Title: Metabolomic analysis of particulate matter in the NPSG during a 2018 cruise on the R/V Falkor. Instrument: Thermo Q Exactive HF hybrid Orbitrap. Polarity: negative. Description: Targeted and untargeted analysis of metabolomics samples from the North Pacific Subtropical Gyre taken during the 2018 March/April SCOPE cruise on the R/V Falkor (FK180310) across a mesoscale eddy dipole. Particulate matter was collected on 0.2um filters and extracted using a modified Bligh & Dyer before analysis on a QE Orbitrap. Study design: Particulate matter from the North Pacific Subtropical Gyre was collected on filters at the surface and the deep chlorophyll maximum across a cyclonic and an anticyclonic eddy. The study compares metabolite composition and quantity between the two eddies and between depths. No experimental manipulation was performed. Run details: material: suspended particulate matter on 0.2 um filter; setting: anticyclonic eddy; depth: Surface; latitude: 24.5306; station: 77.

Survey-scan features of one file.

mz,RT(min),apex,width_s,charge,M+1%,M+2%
129.060,2.69,2.1e6,18,-,-,-
60.983,2.72,1.1e6,10,-,-,-
60.967,2.74,9.0e5,5,-,-,-
61.017,2.75,7.5e5,15,-,-,-
337.906,2.98,1.3e6,29,-,-,-
114.935,2.98,7.1e5,7,-,-,-
228.932,3.03,6.2e6,4,-,-,-
122.966,3.03,5.3e6,26,-,-,-
61.987,3.03,3.8e6,4,-,-,-
294.904,3.03,2.8e6,4,-,-,-
334.896,3.03,2.0e6,4,-,-,-
400.868,3.03,1.7e6,4,-,-,-
60.983,3.03,1.1e6,27,-,-,-
249.977,3.03,7.2e5,291,-,-,-
93.045,3.12,7.5e5,16,-,-,-
137.035,3.17,1.2e6,19,-,-,-
106.040,3.26,7.6e6,5,-,-,-
107.035,3.26,2.0e6,5,-,-,-
109.040,3.26,1.7e6,5,-,-,-
145.051,3.26,1.2e6,4,-,-,-
91.029,3.26,1.2e6,5,-,-,-
65.013,3.26,7.2e5,8,-,-,-
115.025,3.30,1.5e6,5,-,-,-
114.019,3.35,8.4e5,11,-,-,-
60.967,3.40,8.2e5,17,-,-,-
60.983,3.41,1.1e6,12,-,-,-
83.024,3.53,2.3e6,4,-,-,-
109.040,3.53,1.5e6,4,-,-,-
106.040,3.64,1.2e7,4,1,5,-
107.035,3.64,3.4e6,4,-,-,-
132.056,3.64,2.0e6,4,-,-,-
91.029,3.64,1.4e6,4,-,-,-
145.051,3.64,1.2e6,4,-,-,-
120.056,3.64,1.1e6,4,-,-,-
105.045,3.64,1.1e6,4,-,-,-
131.035,3.64,1.1e6,4,-,-,-
130.040,3.64,1.1e6,4,-,-,-
121.051,3.64,8.8e5,4,-,-,-
134.035,3.64,7.5e5,4,-,-,-
171.067,3.64,7.5e5,5,-,-,-
157.051,3.64,7.1e5,4,-,-,-
100.984,3.66,1.6e6,14,-,-,-
60.983,3.70,1.0e6,13,-,-,-
100.984,3.73,1.6e6,15,-,-,-
61.001,3.75,1.1e6,55,-,-,-
136.040,3.81,2.0e6,17,1,7,-
60.983,3.90,1.1e6,11,-,-,-
83.024,3.93,1.8e6,8,-,-,-
109.040,3.93,1.2e6,8,-,-,-
106.040,3.98,5.4e6,8,-,-,-
107.035,3.98,1.4e6,10,-,-,-
132.056,3.98,8.9e5,8,-,-,-
91.029,3.98,8.1e5,8,-,-,-
76.969,3.99,9.6e5,446,-,-,-
179.087,4.13,1.3e6,17,1,10,-
60.983,4.14,1.1e6,19,-,-,-
71.013,4.19,8.4e5,20,-,-,-
100.984,4.22,1.6e6,28,-,-,-
61.001,4.25,7.7e5,8,-,-,-
60.983,4.36,1.0e6,7,-,-,-
106.040,4.37,3.9e6,4,-,-,-
83.024,4.37,1.7e6,4,-,-,-
109.040,4.37,1.1e6,5,-,-,-
107.035,4.37,9.7e5,4,-,-,-
61.017,4.45,7.8e5,15,-,-,-
106.040,4.48,3.2e6,19,-,-,-
107.035,4.48,9.1e5,19,-,-,-
60.967,4.54,8.1e5,6,-,-,-
60.983,4.56,1.1e6,19,-,-,-
61.987,4.70,1.9e7,19,-,-,-
146.965,4.70,1.3e6,13,-,-,-
255.233,4.71,1.2e6,280,-,-,-
248.973,4.73,3.5e7,383,-,-,-
228.932,4.73,4.1e6,4,-,-,-
122.967,4.73,2.9e6,69,-,-,-
100.984,4.73,2.2e6,122,-,-,-
294.904,4.73,1.7e6,4,-,-,-
334.897,4.73,1.3e6,4,-,-,-
283.264,4.73,1.2e6,385,-,-,-
400.868,4.73,1.2e6,4,-,-,-
126.904,4.82,4.4e6,13,-,-,-
107.035,4.88,1.2e6,5,-,-,-
132.056,4.88,7.8e5,5,-,-,-
60.967,4.92,7.1e5,6,-,-,-
61.017,4.95,7.6e5,6,-,-,-
60.983,4.96,1.1e6,16,-,-,-
61.114,4.96,7.5e5,13,-,-,-
94.979,5.04,7.2e6,480,-,-,-
89.023,5.04,4.2e6,38,-,-,-
106.040,5.45,5.3e6,8,1,5,-
83.024,5.45,1.6e6,10,-,-,-
107.035,5.45,1.6e6,6,-,-,-
109.040,5.45,1.2e6,8,-,-,-
132.056,5.45,1.2e6,6,-,-,-
91.029,5.45,7.6e5,7,-,-,-
60.983,5.46,7.2e5,5,-,-,-
106.040,5.58,4.9e6,5,-,-,-
60.983,5.73,9.9e5,19,-,-,-
60.983,5.79,1.2e6,6,-,-,-
277.130,5.79,7.8e5,136,-,-,-
128.034,5.84,1.6e6,39,-,-,-
61.000,5.90,1.0e6,4,-,-,-
60.983,6.03,1.0e6,7,-,-,-
61.001,6.09,1.2e6,21,-,-,-
60.983,6.15,1.2e6,16,-,-,-
106.040,6.21,5.2e6,6,-,-,-
83.024,6.21,1.6e6,11,-,-,-
107.035,6.21,1.3e6,10,-,-,-
91.029,6.21,8.0e5,6,-,-,-
109.040,6.22,1.1e6,11,-,-,-
188.939,6.38,2.0e6,4,-,-,-
162.959,6.38,1.9e6,4,-,-,-
228.932,6.38,1.8e6,4,-,-,-
166.957,6.38,1.1e6,4,-,-,-
294.904,6.38,7.6e5,5,-,-,-
60.983,6.39,1.1e6,11,-,-,-
107.035,6.56,1.2e6,17,-,-,-
61.001,6.60,9.8e5,22,-,-,-
150.041,6.70,1.0e6,16,-,-,-
60.983,6.71,1.1e6,15,-,-,-
153.039,6.73,7.5e5,15,-,-,-
60.983,6.80,9.1e5,4,-,-,-
60.983,6.86,9.8e5,5,-,-,-
106.040,6.92,5.6e6,8,-,-,-
132.056,6.92,1.1e6,8,-,-,-
60.983,7.01,8.7e5,9,-,-,-
106.040,7.04,4.6e6,5,-,-,-
205.071,7.07,7.5e5,104,-,-,-
107.035,7.17,1.6e6,5,-,-,-
106.040,7.18,5.4e6,5,1,5,-
109.040,7.18,9.9e5,15,-,-,-
132.056,7.18,9.2e5,14,-,-,-
91.029,7.18,8.0e5,6,-,-,-
301.683,7.29,1.1e6,40,-,-,-
60.983,7.29,1.0e6,8,-,-,-
60.983,7.36,9.4e5,5,-,-,-
106.040,7.38,4.5e6,11,1,5,-
107.035,7.38,1.4e6,5,-,-,-
83.024,7.38,1.3e6,4,-,-,-
303.681,7.38,1.3e6,40,-,-,-
109.040,7.38,1.2e6,4,-,-,-
60.967,7.41,7.4e5,11,-,-,-
60.992,7.44,5.8e8,497,1,1,1
140.965,7.44,1.0e6,121,-,-,-
78.918,7.55,5.9e7,39,-,-,-
142.916,7.55,6.2e6,43,-,-,-
140.918,7.55,5.9e6,32,-,-,-
60.008,7.55,2.0e6,73,-,-,-
262.739,7.55,1.7e6,14,1,12,109
266.735,7.55,7.5e5,14,-,-,-
60.983,7.56,1.1e6,5,-,-,-
106.040,7.58,6.2e6,4,-,-,-
83.024,7.58,1.9e6,4,-,-,-
107.035,7.58,1.3e6,4,-,-,-
91.029,7.58,1.0e6,4,-,-,-
132.056,7.58,7.5e5,34,-,-,-
61.001,7.59,1.3e6,104,-,-,-
80.916,7.61,6.8e7,39,-,-,-
305.679,7.62,7.2e5,39,-,-,-
182.824,7.65,5.3e6,56,-,-,-
184.822,7.70,2.6e6,57,-,-,-
180.826,7.73,2.7e6,54,-,-,-
90.970,7.73,9.4e5,78,-,-,-
74.993,7.84,4.9e6,94,-,-,-
140.918,7.85,4.4e6,17,-,-,-
132.983,7.87,8.3e5,70,-,-,-
60.983,7.97,9.2e5,14,-,-,-
60.967,8.05,7.4e5,15,-,-,-
110.925,8.20,1.3e6,10,-,-,-
218.789,8.20,1.3e6,21,-,-,-
220.786,8.20,8.8e5,20,1,15,33
138.874,8.22,7.8e5,36,-,-,-
131.889,8.26,1.1e6,7,-,-,-
172.841,8.28,2.1e6,25,1,12,-
174.839,8.31,3.4e6,23,-,-,-
176.836,8.34,1.9e6,23,1,11,24
92.959,8.34,1.5e6,58,-,-,-
132.867,8.34,7.6e5,28,-,-,-
131.889,8.38,2.0e6,7,-,-,-
94.924,8.40,2.2e6,21,-,-,-
92.927,8.54,3.7e7,4,-,-,-
94.924,8.54,2.4e7,4,-,-,-
74.961,8.54,6.3e6,4,-,-,-
96.921,8.54,4.1e6,4,-,-,-
150.886,8.54,3.9e6,4,-,-,-
152.883,8.54,3.6e6,4,-,-,-
76.958,8.54,2.2e6,4,-,-,-
100.984,8.54,2.1e6,4,-,-,-
210.842,8.54,1.8e6,5,-,-,-
142.916,8.54,1.4e6,4,-,-,-
190.878,8.54,1.4e6,4,-,-,-
208.844,8.54,1.4e6,4,-,-,-
140.918,8.54,1.2e6,4,-,-,-
132.867,8.54,1.2e6,9,-,-,-
136.877,8.54,8.1e5,4,-,-,-
134.864,8.54,7.6e5,49,-,-,-
106.040,9.04,2.4e6,21,-,-,-
140.975,9.30,1.3e6,17,-,-,-
96.921,9.30,1.1e6,5,-,-,-
89.968,9.30,7.4e5,16,-,-,-
142.972,9.31,1.3e6,20,-,-,-
87.971,9.31,1.1e6,18,-,-,-
195.976,9.31,9.6e5,21,-,-,-
146.866,9.33,1.5e6,32,-,-,-
193.979,9.33,7.6e5,19,-,-,-
70.945,9.35,4.0e6,23,-,-,-
144.869,9.35,1.6e6,20,-,-,-
74.939,9.38,7.6e5,18,-,-,-
72.942,9.39,3.3e6,23,-,-,-
61.987,9.42,1.1e7,28,-,-,-
144.869,9.42,1.5e6,13,-,-,-
130.888,9.51,6.0e7,58,1,11,41
128.891,9.51,5.4e7,57,1,13,-
134.883,9.51,4.4e6,50,1,6,6
110.925,9.58,6.8e6,15,1,12,88
114.919,9.58,1.4e6,14,1,8,7
155.910,9.58,1.0e6,21,1,14,86
126.903,9.59,8.4e5,14,-,-,-
98.966,9.61,3.7e6,23,-,-,-
224.812,9.62,2.7e6,5,1,23,83
222.815,9.62,1.3e6,5,-,-,-
228.806,9.62,1.1e6,5,1,18,23
188.879,9.62,7.7e5,8,1,22,43
206.846,9.64,8.8e5,8,1,18,57
96.969,9.65,8.6e6,27,1,1,1
92.959,9.65,2.8e6,12,1,14,43
132.867,9.68,7.8e5,12,-,-,-
150.950,9.68,7.2e5,16,-,-,-
205.071,9.74,1.5e6,65,-,-,-
90.970,9.79,1.9e6,46,-,-,-
60.967,9.79,8.5e5,9,-,-,-
61.987,9.82,3.9e6,6,-,-,-
106.040,9.84,5.3e6,5,-,-,-
107.035,9.84,1.6e6,5,-,-,-
132.056,9.84,1.0e6,7,-,-,-
91.029,9.84,7.8e5,5,-,-,-
134.981,9.88,7.9e5,62,-,-,-
60.983,9.90,8.1e5,16,-,-,-
145.061,9.99,1.0e6,13,1,8,-
61.001,9.99,7.6e5,16,-,-,-
267.072,10.03,1.7e6,16,1,11,-
353.150,10.06,2.1e6,14,-,-,-
341.109,10.06,1.1e6,14,1,17,-
60.983,10.06,9.8e5,12,-,-,-
107.035,10.09,1.5e6,11,-,-,-
106.040,10.14,6.2e6,11,-,-,-
83.024,10.14,1.9e6,5,-,-,-
109.040,10.14,1.5e6,14,-,-,-
91.029,10.14,9.5e5,19,-,-,-
145.051,10.14,8.8e5,6,-,-,-
92.024,10.14,7.2e5,6,-,-,-
61.001,10.24,9.5e5,38,-,-,-
60.983,10.30,9.6e5,12,-,-,-
100.984,10.32,1.5e6,4,-,-,-
80.916,10.32,1.3e6,4,-,-,-
180.958,10.32,1.3e6,4,-,-,-
122.967,10.32,1.2e6,5,-,-,-
78.918,10.32,1.0e6,4,-,-,-
132.867,10.32,9.0e5,4,-,-,-
80.011,10.32,7.7e5,4,-,-,-
106.040,10.40,3.4e6,8,-,-,-
60.983,10.40,9.1e5,5,-,-,-
60.983,10.44,8.8e5,9,-,-,-
94.979,10.46,4.9e6,158,-,-,-
76.990,10.46,1.4e6,49,-,-,-
75.993,10.58,1.2e6,172,-,-,-
61.001,10.58,8.8e5,5,-,-,-
132.983,10.61,2.7e6,199,-,-,-
74.993,10.62,9.3e6,200,-,-,-
60.983,10.62,9.8e5,18,-,-,-
133.984,10.70,8.0e5,198,-,-,-
351.041,10.74,7.3e5,24,-,-,-
61.017,10.79,7.3e5,6,-,-,-
212.075,10.82,9.8e6,712,-,-,-
132.056,10.83,1.1e6,7,-,-,-
146.045,10.88,1.0e6,14,-,-,-
60.982,10.88,7.1e5,7,-,-,-
248.973,10.89,2.3e7,209,1,2,-
134.981,10.89,8.1e5,85,-,-,-
60.983,10.94,9.6e5,15,-,-,-
353.150,10.95,1.9e6,14,-,-,-
107.035,10.98,1.8e6,5,-,-,-
76.990,10.98,1.4e6,39,-,-,-
60.983,11.07,9.3e5,8,-,-,-
106.040,11.10,5.3e6,4,1,5,-
109.040,11.10,1.1e6,5,-,-,-
83.024,11.10,9.0e5,15,-,-,-
91.029,11.10,7.2e5,5,-,-,-
60.983,11.14,9.5e5,5,-,-,-
76.990,11.23,1.3e6,30,-,-,-
60.983,11.27,9.2e5,9,-,-,-
121.043,11.48,1.4e6,5,-,-,-
121.043,11.56,2.3e6,13,1,7,-
117.018,11.57,9.6e5,25,-,-,-
60.983,11.60,8.9e5,12,-,-,-
60.983,11.71,9.4e5,12,-,-,-
147.029,11.80,1.2e6,72,-,-,-
83.024,11.89,1.0e6,9,-,-,-
60.983,11.89,9.9e5,5,-,-,-
60.983,11.91,8.6e5,5,-,-,-
107.035,11.98,1.6e6,12,-,-,-
132.056,11.98,1.0e6,25,-,-,-
60.983,12.00,1.0e6,13,-,-,-
76.990,12.01,1.4e6,59,-,-,-
91.029,12.07,9.0e5,14,-,-,-
106.040,12.12,5.4e6,25,-,-,-
145.051,12.12,8.3e5,12,-,-,-
61.001,12.16,1.1e6,15,-,-,-
60.983,12.21,1.0e6,8,-,-,-
61.001,12.22,8.9e5,6,-,-,-
60.983,12.27,8.5e5,6,-,-,-
103.003,12.41,7.3e5,22,-,-,-
60.983,12.44,1.1e6,15,-,-,-
132.056,12.62,1.2e6,16,-,-,-
60.983,12.71,1.0e6,8,-,-,-
100.984,12.72,4.0e6,4,-,-,-
140.965,12.72,3.2e6,4,1,8,14
180.958,12.72,2.1e6,4,-,-,-
80.011,12.72,1.4e6,4,-,-,-
96.959,12.74,1.5e6,7,-,-,-
90.970,12.77,2.4e6,153,-,-,-
75.993,12.78,1.1e6,26,-,-,-
60.983,12.83,1.0e6,5,-,-,-
61.001,12.89,8.5e5,5,-,-,-
60.983,12.97,1.1e6,11,-,-,-
171.991,12.98,8.0e5,4,-,-,-
106.040,13.00,9.1e6,4,-,-,-
83.024,13.00,3.4e6,4,-,-,-
107.035,13.00,3.3e6,4,-,-,-
109.040,13.00,2.8e6,4,-,-,-
91.029,13.00,1.4e6,5,-,-,-
145.051,13.00,1.3e6,9,-,-,-
68.013,13.00,1.3e6,9,-,-,-
134.035,13.00,8.3e5,5,-,-,-
148.051,13.00,8.2e5,8,-,-,-
60.008,13.04,1.3e6,204,-,-,-
140.976,13.04,7.4e5,8,-,-,-
176.997,13.06,2.2e6,4,-,-,-
174.937,13.06,1.0e6,46,-,-,-
314.865,13.15,4.6e7,33,-,-,-
97.958,13.15,1.4e7,30,-,-,-
316.861,13.15,1.1e7,31,-,-,-
330.842,13.15,6.3e6,33,-,-,-
96.959,13.16,1.8e9,32,-,-,-
98.955,13.16,8.2e7,33,-,-,-
98.963,13.16,1.5e7,29,-,-,-
195.926,13.16,4.5e6,31,-,-,-
412.832,13.16,3.0e6,26,-,-,-
96.714,13.16,1.5e6,28,-,-,-
510.799,13.16,1.1e6,16,-,-,-
534.766,13.16,1.0e6,32,-,-,-
414.829,13.16,9.3e5,26,-,-,-
625.794,13.16,8.9e5,22,-,-,-
642.820,13.16,7.5e5,24,-,-,-
194.927,13.18,2.6e8,30,1,0,9
292.895,13.18,2.8e6,12,-,-,-
216.909,13.19,2.4e7,4,-,-,-
434.815,13.19,2.8e6,12,1,24,29
107.944,13.19,1.1e6,17,-,-,-
176.916,13.21,3.1e6,29,-,-,-
317.861,13.21,1.2e6,28,-,-,-
79.956,13.22,9.2e6,27,-,-,-
315.865,13.22,6.7e6,32,-,-,-
196.931,13.22,4.4e6,28,-,-,-
97.205,13.22,1.4e6,33,-,-,-
318.857,13.22,1.1e6,27,-,-,-
533.770,13.22,8.2e5,27,-,-,-
97.029,13.22,7.2e5,24,-,-,-
97.963,13.25,2.7e6,31,-,-,-
96.941,13.27,2.7e6,19,-,-,-
434.800,13.27,7.1e5,44,-,-,-
532.769,13.30,2.2e6,29,-,-,-
96.870,13.30,8.5e5,25,-,-,-
106.040,13.31,5.3e6,5,-,-,-
176.997,13.31,2.6e6,4,-,-,-
107.035,13.31,1.6e6,5,-,-,-
61.001,13.31,7.3e5,4,-,-,-
109.040,13.33,1.2e6,5,-,-,-
332.838,13.34,9.1e5,25,-,-,-
96.977,13.46,1.4e6,19,-,-,-
217.897,13.48,1.4e6,51,-,-,-
232.874,13.51,1.3e6,50,-,-,-
96.714,13.53,7.8e5,6,-,-,-
216.897,13.57,8.6e6,52,-,-,-
218.894,13.57,1.6e6,51,-,-,-
61.001,13.57,9.0e5,16,-,-,-
60.983,13.60,9.5e5,14,-,-,-
216.909,13.62,3.3e7,4,-,-,-
118.941,13.62,2.1e7,4,-,-,-
106.040,13.62,1.1e7,4,-,-,-
336.859,13.62,6.4e6,6,-,-,-
83.024,13.62,3.5e6,4,-,-,-
107.035,13.62,3.5e6,4,-,-,-
218.905,13.62,2.8e6,4,-,-,-
109.040,13.62,2.7e6,5,-,-,-
176.997,13.62,1.8e6,5,-,-,-
238.879,13.62,1.8e6,4,-,-,-
336.847,13.62,1.6e6,4,-,-,-
91.029,13.62,1.6e6,4,-,-,-
176.932,13.62,1.5e6,5,-,-,-
